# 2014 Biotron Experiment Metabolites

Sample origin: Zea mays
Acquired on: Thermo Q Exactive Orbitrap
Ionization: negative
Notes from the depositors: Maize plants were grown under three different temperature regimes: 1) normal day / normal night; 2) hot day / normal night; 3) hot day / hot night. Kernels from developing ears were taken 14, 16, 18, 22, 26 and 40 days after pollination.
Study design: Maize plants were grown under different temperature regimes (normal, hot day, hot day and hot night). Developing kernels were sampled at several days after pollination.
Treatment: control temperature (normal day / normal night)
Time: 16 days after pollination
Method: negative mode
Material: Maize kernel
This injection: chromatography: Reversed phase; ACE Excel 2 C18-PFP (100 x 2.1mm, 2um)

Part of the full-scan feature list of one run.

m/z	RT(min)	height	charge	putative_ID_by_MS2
453.1008	0.87	4.2e5	-
644.6473	0.87	3.8e5	-
903.2709	0.87	3.8e5	-
387.1134	0.88	3.3e8	1
341.1078	0.88	9.8e7	1
683.2213	0.88	2.6e7	1
439.0861	0.88	2.6e7	1
729.2339	0.88	6.1e6	1
521.1717	0.88	5.4e6	1
191.0563	0.88	3.5e6	1
519.1529	0.88	2.5e6	1
491.1615	0.88	1.6e6	-
105.0189	0.88	1.6e6	-
426.0229	0.88	1.5e6	1
404.1047	0.88	9.8e5	-
635.6512	0.88	8.7e5	-
588.0738	0.88	6.9e5	-
274.1044	0.88	6.7e5	-
664.1588	0.88	6.6e5	-
428.1418	0.88	6.3e5	-
885.2264	0.88	6.0e5	-
545.2199	0.88	5.4e5	-
382.1362	0.88	4.1e5	-
377.0855	0.89	2.5e7	1
474.1463	0.89	4.3e6	1
601.1377	0.89	2.5e6	-
781.2046	0.89	2.1e6	1
719.2023	0.89	1.6e6	1
473.1617	0.89	1.5e6	-
445.1201	0.89	1.0e6	-
513.1243	0.89	6.0e5	-
471.0768	0.90	7.2e6	1
665.1423	0.90	4.7e6	1
455.1014	0.90	2.8e6	1
813.1887	0.90	9.4e5	1
461.1484	0.90	7.8e5	-
767.1883	0.90	6.7e5	-
236.0237	0.90	5.0e5	-
425.0690	0.90	4.3e5	-
323.0281	0.91	9.7e6	1
128.9590	0.91	1.3e6	-
461.0477	0.91	5.4e5	-
487.1792	0.93	4.0e6	-
145.0616	0.93	2.7e6	-
215.0321	0.93	2.5e6	1
217.0483	0.93	1.9e6	1
195.0335	0.93	1.2e6	-
446.1514	0.93	1.2e6	-
460.1670	0.93	9.6e5	-
131.0461	0.93	9.0e5	-
523.0447	0.93	8.5e5	1
298.1143	0.93	6.7e5	-
269.0873	0.93	6.3e5	-
526.1153	0.93	5.4e5	-
555.0354	0.93	4.3e5	-
367.1054	0.93	3.9e5	-
284.0975	0.93	3.9e5	-
285.0836	0.93	3.7e5	-
539.0599	0.93	3.6e5	-
87.0082	0.94	2.5e6	1
429.1253	0.94	2.1e6	1
325.1260	0.94	5.3e5	-
144.0298	0.94	5.1e5	-
486.1457	0.94	4.7e5	-
293.0492	0.94	3.6e5	-
163.0613	0.95	1.1e6	-
277.0334	0.95	7.3e5	-
602.1394	0.96	4.7e5	1
507.0713	0.96	4.3e5	-
96.9596	0.97	1.2e6	-
513.0850	0.98	5.8e5	-
475.1306	0.99	2.1e7	-
115.0035	0.99	1.5e7	1
304.9907	0.99	1.7e6	1
71.0128	0.99	1.3e6	1
477.1361	0.99	1.1e6	-
133.0139	1.00	2.9e8	1
72.9921	1.02	4.2e5	-
476.1344	1.03	4.0e6	-
275.0216	1.03	2.8e6	-
191.0200	1.04	7.9e6	1
497.1112	1.04	7.5e5	-
839.2243	1.04	7.2e5	1
132.9721	1.04	6.7e5	-
88.9874	1.05	1.1e6	-
274.0250	1.06	7.0e5	-
517.1385	1.07	1.3e6	1
133.0528	1.07	5.2e5	-
252.9736	1.07	3.9e5	-
595.0886	1.07	3.4e5	1
309.0468	1.08	3.7e6	1
431.1023	1.11	2.7e6	1
133.1730	1.12	7.3e5	-
653.1146	1.12	3.7e5	-
132.8576	1.12	3.6e5	-
688.1706	1.12	3.4e5	1
289.0180	1.14	7.6e6	1
132.8527	1.17	5.3e5	-
201.0017	1.18	1.5e6	1
588.0741	1.20	8.6e5	1
426.0226	1.21	2.0e6	1
431.1401	1.23	5.1e5	1
244.9917	1.24	7.8e5	1
75.0081	1.25	6.3e5	-
118.9988	1.25	4.5e5	-
331.0290	1.27	1.0e6	-
175.0249	1.29	2.8e7	1
89.0238	1.29	3.6e6	-
243.0124	1.29	7.8e5	1
265.0201	1.31	6.0e5	1
499.0605	1.32	6.4e5	1
157.0119	1.32	5.9e5	-
323.0283	1.34	1.3e7	1
457.0509	1.34	5.8e5	1
479.0318	1.34	4.4e5	1
391.0156	1.36	7.2e5	1
145.0145	1.37	6.7e5	-
442.0154	1.37	3.8e5	1	Guanosine diphosphate, C10H15N5O11P2 [M-H]-
519.1576	1.42	1.3e6	1
222.9831	1.45	5.9e5	-
148.0438	1.51	5.3e5	-
133.0504	1.63	1.5e6	-
134.0470	1.64	3.9e5	-
357.1049	1.64	3.5e5	1
160.0610	1.68	6.4e5	1
306.0770	1.69	1.0e7	1
328.0589	1.69	2.2e6	-
396.0454	1.69	4.8e5	1
347.0587	1.78	8.6e5	1
242.9425	1.78	4.6e5	-
414.0433	1.80	1.1e6	1
110.9700	1.80	4.7e5	-
346.0549	1.81	7.1e6	-
128.0351	1.81	1.7e6	1
159.0298	1.83	3.7e5	1
177.0408	1.84	4.7e5	1
560.0618	1.86	3.6e5	1
538.0830	1.88	6.7e5	1
302.9972	1.90	1.4e6	1
167.0208	1.95	3.9e5	-
129.0190	1.99	5.0e5	1
111.0088	2.00	3.9e6	1
259.0067	2.00	2.2e6	1
427.0095	2.00	1.4e6	-
420.9930	2.00	4.5e5	1
448.9939	2.00	3.5e5	-
191.0201	2.02	1.3e8	1
405.0276	2.02	7.2e6	1
173.0088	2.02	1.2e6	1
619.0380	2.02	7.1e5	1
213.0009	2.03	1.5e6	-
219.0117	2.03	1.2e6	1
274.9720	2.03	7.4e5	1
234.9836	2.03	7.2e5	1
426.9660	2.03	3.8e5	1
252.9477	2.04	3.6e5	-
89.0238	2.07	3.8e5	-
280.9894	2.10	1.4e6	-
348.9769	2.11	3.4e5	1
362.0491	2.12	5.5e5	1
161.0093	2.14	1.6e6	-
115.0034	2.17	3.6e6	1
182.9913	2.17	6.3e5	1
146.9383	2.21	3.5e5	-
190.9287	2.23	6.1e5	1
174.9557	2.24	2.4e6	1
180.9728	2.24	8.5e5	1
156.9756	2.24	6.0e5	1
164.9569	2.24	4.4e5	-
242.9428	2.25	5.5e5	1
248.9602	2.25	3.8e5	-
133.0506	2.28	6.1e5	1
147.0664	2.28	3.4e5	1
331.0276	2.35	1.0e6	1
228.9967	2.39	1.3e6	1
117.0193	2.40	9.2e7	1
257.0277	2.40	8.3e6	1
73.0289	2.40	1.8e6	1
279.0097	2.40	1.7e6	1
236.9778	2.40	5.1e5	-
294.9733	2.40	4.5e5	1
185.0070	2.41	3.1e6	1
300.9914	2.41	8.1e5	-
99.0083	2.41	7.7e5	1
224.9520	2.41	6.0e5	1
216.9439	2.41	4.7e5	1
318.9971	2.41	4.1e5	1
129.0193	2.41	4.1e5	-
397.0370	2.41	4.0e5	1
173.0088	2.42	1.1e6	-
139.0008	2.42	5.0e5	-
176.9358	2.42	3.4e5	-
200.9721	2.46	6.1e5	1
206.9881	2.48	1.7e6	1
268.9596	2.48	3.9e5	1
174.9775	2.48	3.6e5	-
243.0619	3.00	7.0e5	1
289.0672	3.00	5.3e5	1
137.0357	3.06	4.8e5	1
129.0192	3.32	8.0e5	1
173.0088	3.33	6.5e5	1
248.0536	3.53	1.3e6	1
180.0662	3.53	4.9e5	-
316.0402	3.53	4.8e5	1
179.0383	3.55	4.4e5	1
172.9369	3.89	5.6e5	-
131.0348	4.87	3.7e5	1
198.9366	5.01	1.2e6	-
88.9875	5.15	1.1e7	1
200.9653	5.21	1.5e6	-
156.9756	5.23	1.1e6	-
110.9700	5.25	6.5e5	-
116.9827	5.33	7.8e5	1
312.0944	5.93	1.1e6	1
277.0925	6.11	4.0e5	1
232.0591	6.35	4.3e5	1
282.0849	6.36	1.9e6	1
350.0707	6.36	5.5e5	1
462.0687	6.57	5.0e5	1
536.1112	6.63	8.6e5	1
156.0666	6.66	4.2e5	1
161.0820	6.68	1.1e7	1
229.0691	6.68	2.5e6	1
345.1531	6.68	8.4e5	1
297.0556	6.68	7.0e5	1
218.1032	6.74	2.5e6	1
286.0907	6.74	5.5e5	-
143.0349	6.84	7.0e5	1
377.1084	6.92	3.6e5	1
146.9382	6.93	5.2e5	-
164.9568	7.02	7.2e5	-
190.9287	7.06	9.2e5	-
180.9727	7.07	1.9e6	-
154.9739	7.07	5.7e5	-
152.9787	7.07	3.9e5	-
145.0508	7.16	1.1e6	1
323.1350	7.17	1.6e6	1
329.0871	7.17	4.1e5	1
391.1205	7.17	3.4e5	1
359.0975	7.23	4.8e6	1
313.0928	7.23	3.9e6	1
381.0794	7.23	2.3e6	1
449.0663	7.23	7.0e5	1
530.1510	7.28	4.0e5	1
161.0819	7.35	4.9e5	1
530.1510	7.42	4.2e5	1
112.9856	7.44	1.4e7	1
174.9557	7.44	4.6e6	-
342.0870	7.44	1.6e6	1
242.9426	7.44	1.3e6	-
248.9602	7.44	1.1e6	-
310.9314	7.44	5.3e5	-
102.9565	7.44	4.9e5	-
316.9480	7.44	4.6e5	1
129.0558	7.44	3.5e5	1
158.9785	7.51	3.6e5	-
243.0484	7.52	5.9e5	1
372.0934	7.53	9.6e5	1
414.1029	7.55	4.0e5	1
175.0611	7.57	9.0e6	1
315.0726	7.57	1.2e6	1
404.0741	7.57	6.5e5	1
759.1902	7.58	5.7e6	1
544.1656	7.58	6.2e5	1
368.0989	7.59	7.8e7	1
737.2004	7.59	1.4e7	1
466.0753	7.59	1.1e6	1
323.1356	7.59	4.5e5	1
498.0571	7.60	7.0e5	1
436.0858	7.62	8.0e6	1
482.0908	7.62	3.7e5	-
504.0733	7.63	7.9e5	-
426.0571	7.63	3.5e5	1
458.0670	7.64	7.3e5	1
359.0975	7.68	9.3e5	1
299.0762	7.69	1.4e6	1
293.1244	7.70	3.4e5	1
367.0632	7.70	3.4e5	-
271.0697	7.73	6.0e5	1
274.0891	7.73	4.9e5	1
87.0084	7.75	4.4e5	-
450.1012	7.84	1.3e6	1
336.1083	7.84	1.1e6	1
372.0858	7.84	3.8e5	1
544.1655	7.85	1.5e7	1
382.1150	7.85	6.9e6	1
612.1558	7.85	3.4e6	1
498.1618	7.85	1.9e6	1
680.1409	7.86	8.1e5	1
534.1382	7.86	7.0e5	1
175.0973	7.89	8.9e5	1
361.1131	7.89	8.8e5	1
514.1560	7.90	5.0e6	1
582.1423	7.90	1.0e6	1
468.1516	7.90	4.9e5	1
132.8677	7.94	3.7e5	-
305.0780	7.95	4.1e5	1
134.8655	7.95	3.6e5	-
352.1045	7.96	4.3e5	1
206.0450	8.02	1.3e7	1
274.0336	8.02	2.1e6	1
342.0210	8.02	5.2e5	1
296.0141	8.02	4.2e5	1
137.0243	8.05	4.6e5	1
152.9787	8.06	3.5e5	-
158.9785	8.07	4.4e5	-
367.1028	8.11	1.1e6	1	3-O-Feruloylquinic acid, C17H20O9 [M-H]-
514.1561	8.15	2.0e7	1
468.1519	8.15	5.5e6	1
582.1405	8.15	4.2e6	1
504.1268	8.15	9.8e5	1
650.1318	8.15	8.9e5	1
352.1046	8.17	5.4e5	1
544.1655	8.18	6.1e6	1
612.1559	8.18	1.4e6	1
356.0988	8.20	5.8e5	1	HMBOA + O-Hex, C15H19NO9 [M-H]-
382.1150	8.21	6.4e6	1
336.1083	8.21	1.2e6	1
450.1013	8.21	8.5e5	1
385.1143	8.28	9.8e5	1	C17H21O10-
307.1388	8.28	9.0e5	1
418.1000	8.29	5.5e6	1
372.0933	8.29	4.9e6	1	DIMBOA + O-Hex, C15H19NO10 [M-H]-
440.0820	8.29	2.4e6	1
508.0679	8.29	6.4e5	1
514.1560	8.30	1.1e7	1
582.1415	8.30	2.2e6	1
504.1268	8.30	4.9e5	1
190.0509	8.55	1.9e7	1
258.0388	8.55	2.5e6	1
280.0203	8.55	9.3e5	1
326.0257	8.55	7.4e5	1
146.0611	8.55	4.8e5	1
371.0982	8.55	3.7e5	-
348.0080	8.55	3.7e5	1
382.1153	8.59	8.5e5	1
544.1660	8.60	6.0e5	1
190.9286	8.66	8.8e5	-
173.0821	8.67	9.4e5	1
385.1122	8.71	8.8e5	1
164.9568	8.76	7.1e5	-
146.9382	8.76	4.7e5	-
289.0834	8.84	4.8e5	1
171.0665	8.87	3.4e5	1
557.1386	8.94	5.1e5	1
220.0608	8.95	5.3e6	1
266.0668	8.95	4.0e5	1
174.9557	8.97	5.1e6	-
242.9425	8.97	1.4e6	-
310.9313	9.03	6.1e5	-
343.1397	9.12	4.9e5	1
373.1853	9.21	4.2e5	1
223.0606	9.28	4.2e5	1
187.0975	9.33	2.4e6	1	Azelaic acid, C9H16O4 [M-H]-
209.0798	9.33	6.2e5	1
244.9846	9.45	3.8e5	1
343.1756	9.59	7.1e6	1
389.1818	9.59	2.5e6	1
411.1616	9.59	2.2e6	1
479.1514	9.59	6.5e5	1
201.1127	9.97	3.8e5	1
182.9885	10.02	1.1e6	1
137.0243	10.08	4.7e5	1
180.9726	10.18	2.4e6	-
294.9811	10.22	6.1e5	1
230.9866	10.23	4.8e5	1
456.2594	10.27	5.0e6	1
524.2492	10.27	1.1e6	1
196.0254	10.38	8.6e5	1
539.1677	10.40	1.0e6	1
215.1292	10.55	3.7e5	1
329.2322	10.63	6.1e5	1
181.0870	10.64	5.4e5	1
242.1759	10.69	1.0e6	1
324.2183	10.91	1.5e6	1
392.2049	10.91	4.2e5	1
344.9798	10.98	5.8e5	1
102.9565	11.09	6.2e5	-
91.0033	11.10	8.6e6	-
329.2330	11.17	7.6e5	1
179.0711	11.22	1.1e6	-
247.0579	11.22	3.9e5	1
213.0156	11.29	1.9e6	1
316.9479	11.35	8.0e5	-
113.9889	11.37	4.1e5	-
248.9601	11.45	1.8e6	-
112.9856	11.62	1.9e7	-
243.1599	11.62	4.6e5	1
394.9746	11.63	4.1e5	1
485.0195	11.76	3.6e5	1
329.2333	11.77	8.0e5	1
681.4220	11.83	6.0e5	1
360.2752	12.08	4.1e5	1
293.1753	12.21	4.0e6	1
361.1622	12.21	9.0e5	1
309.1708	12.27	4.9e5	1
595.2885	12.43	2.4e6	1
407.0411	12.45	3.4e6	1
595.2882	12.59	3.1e6	1
663.2752	12.59	4.1e5	1
